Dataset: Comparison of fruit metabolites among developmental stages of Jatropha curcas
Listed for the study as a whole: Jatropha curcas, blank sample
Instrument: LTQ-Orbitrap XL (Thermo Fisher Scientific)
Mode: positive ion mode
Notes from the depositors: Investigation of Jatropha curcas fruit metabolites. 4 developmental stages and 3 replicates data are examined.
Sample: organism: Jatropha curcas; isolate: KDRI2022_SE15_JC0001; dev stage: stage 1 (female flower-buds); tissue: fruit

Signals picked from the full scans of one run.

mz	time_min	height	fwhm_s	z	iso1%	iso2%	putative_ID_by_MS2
113.035	11.57	1.9e6	10	-	-	-
132.102	11.64	3.8e6	10	-	-	-
113.035	11.67	3.2e6	15	1	6	1
245.077	11.73	6.0e6	15	1	9	1
489.146	11.73	7.0e5	9	1	19	-
132.102	11.76	1.5e7	7	1	0	1
132.102	11.79	1.9e7	6	1	0	-	C6H14NO2+
133.105	11.79	1.3e6	11	1	3	-
158.003	11.79	9.7e5	8	-	-	-
102.091	11.82	2.2e6	8	-	-	-
193.068	11.82	8.0e5	8	2	17	-
132.102	11.86	1.0e7	8	1	0	1	C6H14NO2+
102.091	11.95	2.6e6	10	-	-	-
348.070	12.11	6.2e5	8	1	9	-
182.081	12.17	9.0e6	9	1	10	1
133.105	12.20	7.2e5	5	1	5	-
132.102	12.26	2.8e7	5	1	6	-
176.092	12.26	4.1e6	10	1	7	1
307.186	12.26	6.8e5	9	1	13	-
132.102	12.29	2.7e7	12	1	6	-
102.091	12.32	2.2e6	18	-	-	-
145.050	12.38	2.1e6	7	1	6	1
202.144	12.41	2.6e6	9	1	11	-
268.104	12.47	2.3e7	7	1	11	1
102.091	12.56	2.7e6	22	-	-	-
284.099	12.78	9.0e6	7	1	11	1
152.057	12.78	1.1e6	5	1	4	-
350.108	12.81	8.1e6	11	1	14	2
333.081	12.81	3.9e6	11	1	15	2
682.182	12.81	2.6e6	7	1	30	7
121.122	12.87	1.0e6	12	-	-	-
476.097	12.90	7.0e5	10	1	21	-
102.091	13.19	2.7e6	40	-	-	-
121.122	13.19	9.6e5	17	-	-	-
464.224	13.23	3.3e6	8	1	22	2
102.091	13.26	2.9e6	8	-	-	-
315.071	13.29	1.0e6	10	1	14	-
333.082	13.29	6.6e5	12	1	14	-
350.108	13.32	6.6e5	14	1	16	19
102.091	13.39	2.9e6	10	-	-	-
158.003	13.39	1.3e6	68	-	-	-
121.122	13.39	9.9e5	25	-	-	-
510.022	13.55	7.2e5	10	1	14	8
527.048	13.55	6.7e5	10	1	13	10
208.060	13.61	9.1e5	6	-	-	-
208.060	13.68	2.4e6	10	1	11	-
370.113	13.71	3.7e6	12	1	18	2
121.122	13.84	8.0e5	8	-	-	-
102.091	13.87	2.8e6	25	-	-	-
315.071	13.87	1.0e6	10	1	12	-
333.081	13.87	7.7e5	8	1	12	-
102.091	13.94	2.5e6	8	-	-	-
158.003	14.10	1.5e6	12	-	-	-
325.149	14.10	6.2e5	10	1	14	-
163.096	14.10	6.2e5	10	-	-	-
102.091	14.23	2.8e6	16	-	-	-
158.003	14.23	1.5e6	27	-	-	-
166.086	14.23	9.3e5	8	1	11	-
121.122	14.23	7.0e5	9	-	-	-
345.081	14.26	5.9e6	9	1	15	2
166.086	14.29	1.1e6	8	1	9	-
254.138	14.39	8.7e5	9	1	11	-
102.091	14.48	2.5e6	26	-	-	-
166.086	14.67	2.3e7	12	1	0	1	C9H12NO2+
167.090	14.70	2.5e6	10	1	5	-
120.081	14.70	1.8e6	9	1	2	-
158.003	14.78	1.7e6	26	-	-	-
102.091	14.85	2.5e6	17	-	-	-
195.123	14.88	8.7e5	10	1	10	-
240.180	14.88	6.6e5	10	1	12	-
158.003	14.91	1.7e6	35	-	-	-
219.134	15.01	1.5e6	7	1	10	-
384.115	15.01	6.9e5	7	1	14	-
102.091	15.04	2.4e6	8	-	-	-
387.139	15.07	7.8e5	10	1	15	-
352.102	15.07	7.4e5	19	1	18	-
220.118	15.13	7.0e6	10	1	10	1
102.091	15.36	2.5e6	27	-	-	-
158.003	15.39	1.7e6	12	-	-	-
203.139	15.48	6.5e5	10	1	9	3
761.213	15.52	8.5e5	10	1	38	11
102.091	15.55	2.6e6	8	-	-	-
208.060	15.64	1.5e7	10	1	11	1
387.140	15.64	1.3e7	10	1	18	1
739.219	15.64	1.2e6	8	1	35	8
756.246	15.64	1.0e6	8	1	35	7
392.095	15.64	6.8e5	14	1	16	-
577.166	15.64	6.6e5	8	1	25	-
102.091	15.69	2.3e6	7	-	-	-
102.091	15.75	2.4e6	8	-	-	-
102.091	15.82	2.3e6	8	-	-	-
261.144	15.82	6.6e5	8	1	11	-
102.091	15.88	2.7e6	8	-	-	-
158.003	15.92	1.6e6	8	-	-	-
289.070	15.92	1.6e6	10	1	16	-
158.003	16.02	1.7e6	39	-	-	-
102.091	16.08	2.4e6	8	-	-	-
102.091	16.21	2.7e6	23	-	-	-
239.149	16.24	9.9e5	10	1	10	-
256.175	16.24	8.1e5	10	1	10	-
284.206	16.24	7.3e5	10	1	17	-
229.155	16.31	6.8e5	17	1	11	-
307.081	16.34	3.8e6	9	1	15	1
378.139	16.50	9.5e5	10	1	15	-
502.119	16.50	7.9e5	12	1	21	3
298.097	16.63	6.2e5	8	1	12	-
208.060	16.72	1.1e7	11	1	11	1
158.003	16.84	1.7e6	12	-	-	-
271.790	16.91	7.7e5	8	3	46	-
229.071	16.91	6.7e5	10	1	9	-
158.003	17.00	1.7e6	17	-	-	-
102.091	17.13	2.6e6	46	-	-	-
599.161	17.16	4.1e6	13	1	26	5
453.139	17.16	3.5e6	9	1	22	2
1013.271	17.16	3.4e6	9	1	59	18
200.092	17.16	1.4e6	9	1	8	-
581.150	17.16	1.4e6	11	1	32	4
803.251	17.25	1.1e6	9	1	43	12
205.097	17.28	3.1e7	7	1	12	1
188.071	17.28	5.0e6	7	1	9	1
158.003	17.28	1.5e6	14	-	-	-
102.091	17.34	2.2e6	7	-	-	-
158.003	17.34	1.5e6	7	-	-	-
502.119	17.39	2.6e6	9	1	23	3
315.071	17.39	1.6e6	9	1	14	-
467.082	17.42	6.3e5	9	1	18	-
331.102	17.52	2.8e6	9	1	15	1
158.003	17.52	1.4e6	7	-	-	-
579.150	17.55	5.1e6	9	1	34	6
1301.335	17.55	9.3e5	9	1	68	31
102.091	17.58	2.7e6	23	-	-	-
398.202	17.61	1.9e6	9	1	16	-
1258.158	17.61	6.1e5	13	1	60	21
725.208	17.64	5.6e6	9	1	39	9
342.176	17.70	1.8e6	10	1	13	1
522.124	17.73	2.2e6	10	1	25	3
352.103	17.73	1.1e6	8	1	15	-
158.003	17.94	1.6e6	29	-	-	-
312.165	18.03	1.3e6	8	1	12	-
522.124	18.07	2.1e6	8	1	23	3
158.003	18.14	1.6e6	21	-	-	-
398.202	18.14	8.7e5	10	1	18	-
102.091	18.17	2.3e6	10	-	-	-
102.091	18.24	2.7e6	24	-	-	-
583.165	18.32	7.7e6	14	1	28	6
565.155	18.32	1.6e6	16	1	28	5
725.208	18.32	1.2e6	9	1	37	9
579.150	18.38	1.7e6	9	1	29	7
102.091	18.44	2.5e6	7	-	-	-
344.134	18.44	1.3e6	9	1	18	-
983.064	18.47	7.3e5	14	1	40	9
467.118	18.49	7.2e6	14	1	23	3
449.108	18.52	3.1e6	15	1	23	2
420.186	18.52	7.2e5	10	1	20	-
867.213	18.55	2.2e6	10	1	51	14
339.107	18.58	7.3e6	10	1	17	1
147.044	18.58	1.9e6	8	-	-	-
951.074	18.58	7.6e5	10	1	41	14
481.061	18.61	6.6e5	15	1	20	-
611.161	18.66	6.7e5	10	1	31	-
307.092	18.69	3.7e6	9	1	16	1
192.066	18.69	6.8e5	5	-	-	-
406.164	18.75	3.0e6	33	1	17	4
192.066	18.81	2.9e6	12	1	11	1
371.145	18.84	3.0e6	14	1	18	1
355.102	18.84	1.8e6	9	1	17	-
102.091	18.93	2.5e6	12	-	-	-
158.003	18.93	1.4e6	19	-	-	-
997.079	18.93	7.4e5	15	1	42	16
307.092	18.96	3.0e6	9	1	15	-
581.150	19.04	1.8e7	11	1	29	6
102.091	19.04	2.7e6	16	-	-	-
291.086	19.12	1.8e7	10	1	17	1
102.091	19.20	2.2e6	11	-	-	-
369.118	19.23	6.5e5	11	1	16	-
437.144	19.26	3.1e7	11	1	23	3
873.282	19.26	2.3e6	9	1	48	12
890.308	19.26	1.5e6	9	1	43	13
285.097	19.26	1.4e6	11	1	12	-
419.134	19.26	7.2e5	11	1	22	-
654.130	19.35	1.9e6	9	1	29	6
467.082	19.38	3.5e6	9	1	23	3
102.091	19.38	2.5e6	9	-	-	-
289.142	19.44	8.3e5	9	2	31	-
783.067	19.50	1.4e7	14	1	38	12
970.116	19.52	5.5e6	14	1	47	15
102.091	19.52	2.6e6	14	-	-	-
941.089	19.66	3.0e6	11	1	45	14
1128.137	19.66	2.4e6	13	1	54	18
799.062	19.66	1.5e6	11	1	41	10
986.110	19.66	6.4e5	13	1	46	17
102.091	19.70	2.4e6	6	-	-	-
158.003	19.73	1.3e6	17	-	-	-
637.103	19.73	7.8e5	9	1	27	6
1146.147	19.79	1.5e6	11	1	51	19
959.099	19.79	1.2e6	17	1	45	14
657.166	19.88	4.4e6	9	1	30	7
102.091	19.91	2.5e6	7	-	-	-
565.155	19.94	3.5e7	8	1	29	7
1129.303	19.94	1.0e6	8	1	59	21
725.208	20.02	1.5e6	8	1	39	9
595.166	20.02	6.8e5	8	1	26	5
451.123	20.05	2.7e6	16	1	23	2
102.091	20.08	2.4e6	15	-	-	-
965.089	20.08	1.8e6	12	1	47	14
605.150	20.08	1.3e6	9	1	31	5
1152.137	20.08	9.4e5	12	1	51	18
433.113	20.08	8.3e5	14	1	21	-
299.076	20.08	6.2e5	9	1	14	-
641.171	20.11	3.1e6	9	1	32	6
627.156	20.14	2.1e6	9	1	29	5
291.086	20.14	9.5e5	9	1	18	-
102.091	20.23	2.7e6	7	-	-	-
158.003	20.23	1.3e6	36	-	-	-
801.078	20.26	2.2e6	22	1	38	10
988.126	20.26	1.5e6	20	1	46	14
102.091	20.29	2.5e6	15	-	-	-
158.003	20.29	1.3e6	13	-	-	-
611.160	20.32	5.7e6	9	1	29	6
102.091	20.32	2.1e6	13	-	-	-
671.182	20.35	6.1e5	9	1	30	5
1144.132	20.44	1.4e6	11	1	51	19
957.084	20.44	1.3e6	11	1	43	15
102.091	20.47	2.5e6	14	-	-	-
412.218	20.53	2.2e6	10	1	16	-
449.107	20.58	5.7e7	11	1	23	4
102.091	20.61	2.4e6	5	-	-	-
102.091	20.66	2.3e6	10	-	-	-
158.003	20.75	1.4e6	24	-	-	-
102.091	20.78	2.5e6	14	-	-	-
579.149	20.81	1.5e6	9	1	33	6
302.207	20.81	8.1e5	7	1	15	-
1184.128	20.87	1.3e6	12	1	51	20
997.079	20.90	2.4e6	19	1	47	16
449.108	20.95	4.2e7	12	1	23	5
897.209	20.95	1.1e6	10	1	46	13
468.236	20.98	6.2e5	8	1	22	-
412.218	21.01	9.1e5	10	1	21	-
102.091	21.20	2.6e6	21	-	-	-
787.229	21.20	7.0e5	9	1	36	9
102.091	21.26	2.6e6	9	-	-	-
781.052	21.26	1.1e6	31	1	36	8
806.141	21.29	1.2e6	11	1	39	9
619.092	21.32	3.5e6	11	1	30	6
986.110	21.38	4.1e6	33	1	46	15
799.062	21.41	8.5e6	31	1	39	12
491.118	21.52	2.9e6	10	1	26	3
508.145	21.55	6.2e5	10	1	28	3
413.182	21.58	8.9e5	9	2	42	-
997.078	21.61	2.0e6	14	1	48	15
102.091	21.64	2.3e6	14	-	-	-
1184.127	21.64	1.0e6	14	1	54	20
212.118	21.67	1.9e6	9	1	13	-
398.176	21.70	3.3e6	7	2	42	-
430.174	21.85	1.6e6	7	2	50	-
601.119	21.89	1.0e6	11	1	30	5
595.166	21.92	4.2e6	9	1	31	6
415.169	21.94	1.9e6	7	2	44	-
586.270	21.94	8.3e5	8	1	28	-
102.091	21.97	2.4e6	25	-	-	-
192.066	22.03	1.2e6	10	1	10	-
158.003	22.08	1.1e6	10	-	-	-
141.091	22.08	6.8e5	10	1	10	-
771.104	22.11	3.0e6	8	1	36	10
102.091	22.11	2.2e6	7	-	-	-
958.152	22.11	1.4e6	8	1	46	14
785.083	22.14	1.6e6	10	1	39	11
972.132	22.14	8.5e5	9	1	44	12
102.091	22.22	2.4e6	21	-	-	-
433.112	22.25	5.2e7	10	1	24	4
158.003	22.39	1.5e6	30	-	-	-
426.233	22.42	7.1e5	9	1	17	-
533.259	22.54	1.5e6	9	1	27	4
449.107	22.57	6.7e6	11	1	21	2
102.091	22.60	2.3e6	19	-	-	-
465.102	22.63	2.1e6	9	1	21	2
684.311	22.79	8.7e5	10	2	74	-
158.003	22.83	1.6e6	6	-	-	-
443.097	22.83	7.9e5	10	1	25	-
158.003	22.89	1.5e6	12	-	-	-
601.118	22.89	7.4e5	10	1	28	6
569.186	22.93	2.4e6	9	1	28	5
585.124	22.93	8.1e5	9	1	35	-
437.144	23.08	2.1e6	9	1	22	2
102.091	23.11	2.3e6	22	-	-	-
520.232	23.20	1.5e6	18	1	22	4
435.128	23.23	5.5e6	14	1	23	2
579.170	23.25	1.1e7	10	1	30	6
102.091	23.28	2.2e6	7	-	-	-
451.123	23.28	1.3e6	9	1	22	2
102.091	23.34	2.4e6	24	-	-	-
102.091	23.40	2.0e6	11	-	-	-
479.118	23.50	2.1e6	8	1	24	3
585.123	23.53	6.9e5	10	1	27	5
153.127	23.56	6.3e5	10	1	10	-
102.091	23.69	2.0e6	9	-	-	-
220.169	23.69	8.8e5	9	1	13	-
158.003	23.72	1.5e6	41	-	-	-
102.091	23.78	2.0e6	11	-	-	-
373.222	23.78	6.6e5	9	1	18	-
449.107	23.84	6.7e6	11	1	23	2
102.091	23.84	2.1e6	17	-	-	-
495.113	23.90	6.5e5	9	1	18	3
417.118	24.09	1.9e6	10	1	21	2
428.249	24.09	7.3e5	10	1	19	-
753.093	24.13	8.0e5	15	1	32	8
102.091	24.16	2.4e6	10	-	-	-
433.113	24.19	1.3e6	11	1	21	2
102.091	24.22	2.1e6	7	-	-	-
424.217	24.37	6.5e6	11	1	19	2
389.180	24.37	4.9e6	11	1	19	1
307.102	24.37	9.5e5	11	1	12	-
289.091	24.37	6.8e5	11	1	14	-
102.091	24.50	2.2e6	28	-	-	-
587.103	24.59	6.4e5	10	1	29	4
102.091	24.69	2.1e6	8	-	-	-
158.003	24.69	1.4e6	23	-	-	-
341.232	24.79	1.1e6	12	1	22	-
102.091	24.82	2.2e6	19	-	-	-
285.169	24.88	1.6e6	9	1	17	-
102.091	25.10	2.2e6	13	-	-	-
158.003	25.13	1.4e6	53	-	-	-
102.091	25.26	2.2e6	8	-	-	-
193.049	25.26	8.1e5	11	1	11	-
419.264	25.35	7.0e5	11	1	24	-
102.091	25.45	2.1e6	8	-	-	-
494.259	25.48	8.4e5	10	1	23	2
102.091	25.51	1.9e6	10	-	-	-
517.264	25.55	1.3e6	10	1	28	3
102.091	25.61	2.0e6	15	-	-	-
452.240	25.61	6.1e5	10	1	19	-
466.264	25.74	1.2e6	17	1	24	2
102.091	25.77	2.0e6	13	-	-	-
417.118	25.77	1.9e6	10	1	20	2
158.003	25.80	1.2e6	8	-	-	-
163.133	25.80	7.5e5	6	-	-	-
163.133	25.90	2.0e6	11	1	8	-
345.060	25.93	3.6e6	12	1	18	1
524.140	25.93	8.6e5	12	1	24	3
102.091	26.03	2.3e6	23	-	-	-
158.003	26.12	1.2e6	19	-	-	-
466.264	26.15	9.8e5	12	1	24	-
102.091	26.38	2.1e6	19	-	-	-
102.091	26.50	2.3e6	11	-	-	-
207.159	26.69	2.1e6	13	1	10	3
224.185	26.69	1.3e6	13	1	11	-
252.217	26.69	7.5e5	13	1	12	-
102.091	26.75	2.3e6	26	-	-	-
102.091	27.23	2.2e6	11	-	-	-
158.003	27.26	1.1e6	17	-	-	-
102.091	27.29	1.8e6	9	-	-	-
211.133	27.39	3.8e6	9	1	12	1
229.143	27.39	9.6e5	9	1	13	-
102.091	27.42	2.0e6	9	-	-	-
158.003	27.67	1.0e6	38	-	-	-
102.091	27.89	2.5e6	11	-	-	-
102.091	27.98	1.8e6	11	-	-	-
102.091	28.46	1.9e6	11	-	-	-
102.091	28.55	2.2e6	11	-	-	-
158.003	28.55	9.3e5	13	-	-	-
102.091	28.71	2.0e6	8	-	-	-
102.091	28.90	2.3e6	21	-	-	-
102.091	29.12	2.2e6	15	-	-	-
287.055	29.12	1.4e6	13	1	15	1
531.352	29.24	8.0e5	9	1	27	4
102.091	29.40	2.2e6	15	-	-	-
158.003	29.40	7.4e5	27	-	-	-
102.091	29.72	2.0e6	11	-	-	-
158.003	29.85	6.1e5	61	-	-	-
102.091	29.88	2.3e6	8	-	-	-
346.259	30.04	2.5e6	11	1	21	2
293.211	30.04	1.5e6	11	1	21	2	C18H29O3+
311.221	30.04	9.4e5	11	1	18	2
275.200	30.04	8.4e5	11	1	18	2
102.091	30.13	2.1e6	19	-	-	-
102.091	30.38	2.2e6	19	-	-	-
102.091	30.47	1.7e6	7	-	-	-
273.075	30.56	4.9e7	10	1	17	1
102.091	30.64	2.0e6	7	-	-	-
102.091	30.70	2.0e6	5	-	-	-
934.420	30.76	1.8e6	11	1	53	14
467.714	30.76	9.6e5	11	2	52	-
102.091	30.79	2.1e6	6	-	-	-
529.337	30.79	1.4e6	15	1	30	5
511.326	30.79	7.8e5	15	1	29	6
102.091	30.86	2.2e6	14	-	-	-
102.091	31.02	2.0e6	8	-	-	-
348.274	31.14	7.7e5	32	1	20	-
102.091	31.33	2.2e6	8	-	-	-
273.075	31.36	3.3e6	11	1	15	1
102.091	31.67	2.1e6	7	-	-	-
269.174	31.67	9.0e5	11	1	17	-
102.091	31.98	2.2e6	11	-	-	-
102.091	32.11	2.1e6	17	-	-	-
102.091	32.43	1.8e6	13	-	-	-
811.417	32.62	9.3e5	879	-	-	-
102.091	32.65	2.2e6	30	-	-	-
309.206	32.74	1.1e6	11	1	19	1
327.216	32.74	9.6e5	11	1	19	-
349.198	32.74	6.5e5	11	1	20	-
